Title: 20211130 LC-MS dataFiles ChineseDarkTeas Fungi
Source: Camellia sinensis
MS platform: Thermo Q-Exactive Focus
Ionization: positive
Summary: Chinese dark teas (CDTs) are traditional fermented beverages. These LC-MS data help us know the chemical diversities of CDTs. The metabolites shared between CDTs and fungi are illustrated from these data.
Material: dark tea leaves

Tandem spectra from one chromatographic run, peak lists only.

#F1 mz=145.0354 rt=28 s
- ABUNDANT (>40%): 122.0195
- LESS ABUNDANT (10-40%): 97.0078 100.1123
- LOW ABUNDANCE (<10%): 78.9972 80.9929 99.0035 104.0086

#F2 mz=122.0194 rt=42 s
- ABUNDANT (>40%): 122.0195
- LESS ABUNDANT (10-40%): 78.9972 97.0078 99.0034
- LOW ABUNDANCE (<10%): 60.9868 80.9928 104.0086 120.0239

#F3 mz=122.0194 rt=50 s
- ABUNDANT (>40%): 122.0195
- LESS ABUNDANT (10-40%): 97.0078 99.0035
- LOW ABUNDANCE (<10%): 60.9868 78.9972 80.9928 104.0088

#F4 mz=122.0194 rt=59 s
- ABUNDANT (>40%): 122.0195
- LESS ABUNDANT (10-40%): 97.0078 99.0035
- LOW ABUNDANCE (<10%): 60.9868 78.9972 80.9928 104.0088

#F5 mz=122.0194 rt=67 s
- ABUNDANT (>40%): 122.0195
- LESS ABUNDANT (10-40%): 97.0078 99.0035
- LOW ABUNDANCE (<10%): 60.9868 78.9972 79.0180 80.9928 104.0086

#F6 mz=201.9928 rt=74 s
- ABUNDANT (>40%): 97.0078 148.0187
- LESS ABUNDANT (10-40%): 78.9972 120.0238 130.0082 143.0317
- LOW ABUNDANCE (<10%): 60.9869 102.0131 106.9921 125.0024 178.9771 196.9875

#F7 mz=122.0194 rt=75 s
- ABUNDANT (>40%): 122.0195
- LESS ABUNDANT (10-40%): 97.0078 99.0035
- LOW ABUNDANCE (<10%): 60.9869 78.9972 80.9926 104.0087 120.0238

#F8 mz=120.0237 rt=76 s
- ABUNDANT (>40%): 78.9972 97.0077 120.0239
- LESS ABUNDANT (10-40%): 60.9868

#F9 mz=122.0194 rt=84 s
- ABUNDANT (>40%): 122.0195
- LESS ABUNDANT (10-40%): 78.9972 97.0079 99.0035
- LOW ABUNDANCE (<10%): 60.9868 80.9930 104.0087

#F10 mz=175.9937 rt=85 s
- ABUNDANT (>40%): 122.0195
- LESS ABUNDANT (10-40%): 97.0079 99.0035
- LOW ABUNDANCE (<10%): 78.9972 80.9929 104.0085

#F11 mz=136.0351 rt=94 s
- ABUNDANT (>40%): 122.0195
- LESS ABUNDANT (10-40%): 97.0079 99.0035 113.0191 136.0352
- LOW ABUNDANCE (<10%): 78.9972 80.9928 104.0087 111.0234

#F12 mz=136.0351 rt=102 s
- ABUNDANT (>40%): 122.0194
- LESS ABUNDANT (10-40%): 97.0078 99.0034 113.0191 136.0352
- LOW ABUNDANCE (<10%): 78.9971 80.9928 104.0087 111.0235

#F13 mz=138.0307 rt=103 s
- ABUNDANT (>40%): 124.0151
- LESS ABUNDANT (10-40%): 115.0147 122.0193 133.0253
- LOW ABUNDANCE (<10%): 97.0080 99.0034 100.9989 113.0190 136.0350

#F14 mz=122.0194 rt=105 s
- ABUNDANT (>40%): 122.0194
- LESS ABUNDANT (10-40%): 97.0078 99.0034
- LOW ABUNDANCE (<10%): 60.9867 78.9972 80.9927 104.0085

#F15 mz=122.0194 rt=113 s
- ABUNDANT (>40%): 122.0195
- LESS ABUNDANT (10-40%): 78.9972 97.0078 99.0035
- LOW ABUNDANCE (<10%): 60.9869 80.9929 104.0087 120.0238

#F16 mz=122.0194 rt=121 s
- ABUNDANT (>40%): 122.0195
- LESS ABUNDANT (10-40%): 78.9972 97.0079 99.0035
- LOW ABUNDANCE (<10%): 60.9868 80.9929 104.0087

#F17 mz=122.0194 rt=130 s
- ABUNDANT (>40%): 122.0195
- LESS ABUNDANT (10-40%): 78.9972 97.0079 99.0035
- LOW ABUNDANCE (<10%): 60.9868 80.9928 104.0088 120.0239

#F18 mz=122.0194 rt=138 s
- ABUNDANT (>40%): 122.0195
- LESS ABUNDANT (10-40%): 97.0078 99.0035
- LOW ABUNDANCE (<10%): 60.9869 78.9972 80.9928 104.0087 120.0239

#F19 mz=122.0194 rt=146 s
- ABUNDANT (>40%): 122.0195
- LESS ABUNDANT (10-40%): 97.0078 99.0035
- LOW ABUNDANCE (<10%): 60.9869 78.9972 80.9928 104.0086

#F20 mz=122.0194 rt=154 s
- ABUNDANT (>40%): 122.0195
- LESS ABUNDANT (10-40%): 60.9869 78.9972 97.0078
- LOW ABUNDANCE (<10%): 62.9825 80.9930 82.9824 99.0035 104.0087

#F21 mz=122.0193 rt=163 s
- ABUNDANT (>40%): 122.0195
- LESS ABUNDANT (10-40%): 97.0078 99.0034
- LOW ABUNDANCE (<10%): 60.9868 78.9972 80.9927 104.0085 120.0239

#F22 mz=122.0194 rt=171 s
- ABUNDANT (>40%): 122.0195
- LESS ABUNDANT (10-40%): 97.0078 99.0034
- LOW ABUNDANCE (<10%): 60.9869 78.9972 80.9928 104.0087 120.0239

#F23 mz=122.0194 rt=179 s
- ABUNDANT (>40%): 122.0195
- LESS ABUNDANT (10-40%): 78.9972 97.0078 99.0034
- LOW ABUNDANCE (<10%): 60.9868 80.9928 104.0087

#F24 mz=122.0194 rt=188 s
- ABUNDANT (>40%): 122.0195
- LESS ABUNDANT (10-40%): 78.9972 97.0078 99.0034
- LOW ABUNDANCE (<10%): 60.9868 80.9928 104.0087 120.0237

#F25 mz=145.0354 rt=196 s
- ABUNDANT (>40%): 122.0195
- LESS ABUNDANT (10-40%): 78.9973 97.0079
- LOW ABUNDANCE (<10%): 60.9868 80.9928 99.0033 104.0087

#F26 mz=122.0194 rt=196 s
- ABUNDANT (>40%): 122.0195
- LESS ABUNDANT (10-40%): 97.0079 99.0034
- LOW ABUNDANCE (<10%): 60.9869 78.9972 80.9928 104.0087

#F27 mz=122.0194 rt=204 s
- ABUNDANT (>40%): 122.0195
- LESS ABUNDANT (10-40%): 97.0079 99.0035
- LOW ABUNDANCE (<10%): 60.9869 78.9972 80.9928 104.0088

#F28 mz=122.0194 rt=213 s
- ABUNDANT (>40%): 122.0194
- LESS ABUNDANT (10-40%): 97.0078 99.0034
- LOW ABUNDANCE (<10%): 60.9868 78.9972 79.0181 80.9928 104.0086 120.0239

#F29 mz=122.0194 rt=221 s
- ABUNDANT (>40%): 122.0195
- LESS ABUNDANT (10-40%): 97.0079 99.0035
- LOW ABUNDANCE (<10%): 60.9868 78.9972 80.9928 104.0087

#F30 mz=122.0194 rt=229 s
- ABUNDANT (>40%): 122.0195
- LESS ABUNDANT (10-40%): 78.9972 97.0079 99.0036
- LOW ABUNDANCE (<10%): 60.9868 63.9564 80.9930 104.0086

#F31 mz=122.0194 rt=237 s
- ABUNDANT (>40%): 122.0195
- LESS ABUNDANT (10-40%): 78.9972 97.0079 99.0034
- LOW ABUNDANCE (<10%): 60.9868 65.9866 80.9929 104.0089 109.0266 120.0234

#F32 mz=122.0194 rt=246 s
- ABUNDANT (>40%): 122.0195
- LESS ABUNDANT (10-40%): 97.0078 99.0034
- LOW ABUNDANCE (<10%): 56.9652 60.9868 78.9972 79.0179 80.9928 104.0087

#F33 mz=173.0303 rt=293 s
- ABUNDANT (>40%): 122.0195 150.0145
- LESS ABUNDANT (10-40%): 99.0035 132.0039
- LOW ABUNDANCE (<10%): 80.9929 97.0080 104.0087 126.9980

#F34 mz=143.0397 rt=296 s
- ABUNDANT (>40%): 79.0181 114.1156 120.0238
- LESS ABUNDANT (10-40%): 56.9653 60.9868 78.9972 88.0233 97.0078
- LOW ABUNDANCE (<10%): 70.0130 102.0132

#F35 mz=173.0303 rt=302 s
- ABUNDANT (>40%): 122.0195 150.0145
- LESS ABUNDANT (10-40%): 99.0034 132.0037
- LOW ABUNDANCE (<10%): 56.9652 80.9929 97.0079 99.9995 104.0088 109.0049 126.9986

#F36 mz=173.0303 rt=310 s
- ABUNDANT (>40%): 122.0195 150.0145
- LESS ABUNDANT (10-40%): 99.0034 132.0038
- LOW ABUNDANCE (<10%): 80.9929 97.0076 104.0089 126.9985

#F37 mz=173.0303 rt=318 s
- ABUNDANT (>40%): 122.0195 150.0145
- LESS ABUNDANT (10-40%): 99.0034 132.0036
- LOW ABUNDANCE (<10%): 80.9930 97.0079 104.0087 173.0306

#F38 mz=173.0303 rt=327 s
- ABUNDANT (>40%): 122.0195 150.0145
- LESS ABUNDANT (10-40%): 99.0035 132.0038
- LOW ABUNDANCE (<10%): 80.9929 97.0077 104.0086 126.9985

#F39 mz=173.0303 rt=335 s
- ABUNDANT (>40%): 122.0195 150.0144
- LESS ABUNDANT (10-40%): 99.0035 132.0037
- LOW ABUNDANCE (<10%): 80.9928 97.0080 104.0086 126.9985

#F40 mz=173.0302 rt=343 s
- ABUNDANT (>40%): 122.0195 150.0144
- LESS ABUNDANT (10-40%): 99.0035 132.0038
- LOW ABUNDANCE (<10%): 78.9973 80.9928 97.0079 104.0087 126.9981

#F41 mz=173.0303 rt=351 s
- ABUNDANT (>40%): 122.0195 150.0145
- LESS ABUNDANT (10-40%): 99.0034 132.0038
- LOW ABUNDANCE (<10%): 80.9929 97.0078 104.0089 173.0303

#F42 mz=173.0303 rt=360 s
- ABUNDANT (>40%): 122.0195 150.0144
- LESS ABUNDANT (10-40%): 99.0035 132.0037
- LOW ABUNDANCE (<10%): 80.9927 97.0079 104.0085 126.9984

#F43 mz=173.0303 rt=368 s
- ABUNDANT (>40%): 122.0195 150.0145
- LESS ABUNDANT (10-40%): 99.0035 132.0037
- LOW ABUNDANCE (<10%): 80.9929 97.0077 104.0089

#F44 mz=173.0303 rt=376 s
- ABUNDANT (>40%): 122.0195 150.0145
- LESS ABUNDANT (10-40%): 99.0034 132.0038
- LOW ABUNDANCE (<10%): 80.9928 97.0077 104.0088

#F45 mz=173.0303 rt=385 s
- ABUNDANT (>40%): 122.0195 150.0144
- LESS ABUNDANT (10-40%): 99.0034 132.0037
- LOW ABUNDANCE (<10%): 80.9929 97.0079 104.0085 126.9982

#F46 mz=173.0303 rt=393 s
- ABUNDANT (>40%): 122.0195 150.0144
- LESS ABUNDANT (10-40%): 99.0035 132.0038
- LOW ABUNDANCE (<10%): 78.9971 80.9930 97.0078 104.0087 126.9982 173.0303

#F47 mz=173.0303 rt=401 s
- ABUNDANT (>40%): 122.0195 150.0145
- LESS ABUNDANT (10-40%): 99.0035 132.0038
- LOW ABUNDANCE (<10%): 80.9927 97.0078 104.0087 126.9982 173.0302

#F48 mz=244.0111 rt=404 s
- ABUNDANT (>40%): 244.0115
- LESS ABUNDANT (10-40%): 156.0388 157.0425 203.0481
- LOW ABUNDANCE (<10%): 82.0837 111.0203 119.0736 120.0763 186.0214 202.0439

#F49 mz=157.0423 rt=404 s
- ABUNDANT (>40%): 120.0766 157.0427
- LESS ABUNDANT (10-40%): 119.0688
- LOW ABUNDANCE (<10%): 56.9652 92.0579

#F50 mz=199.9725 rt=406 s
- ABUNDANT (>40%): 154.0420
- LESS ABUNDANT (10-40%): 118.0652 119.0731
- LOW ABUNDANCE (<10%): 91.0545 137.0154 141.0103 165.0104 183.0208

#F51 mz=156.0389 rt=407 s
- ABUNDANT (>40%): 118.0655 119.0732 156.0390
- LOW ABUNDANCE (<10%): 91.0542
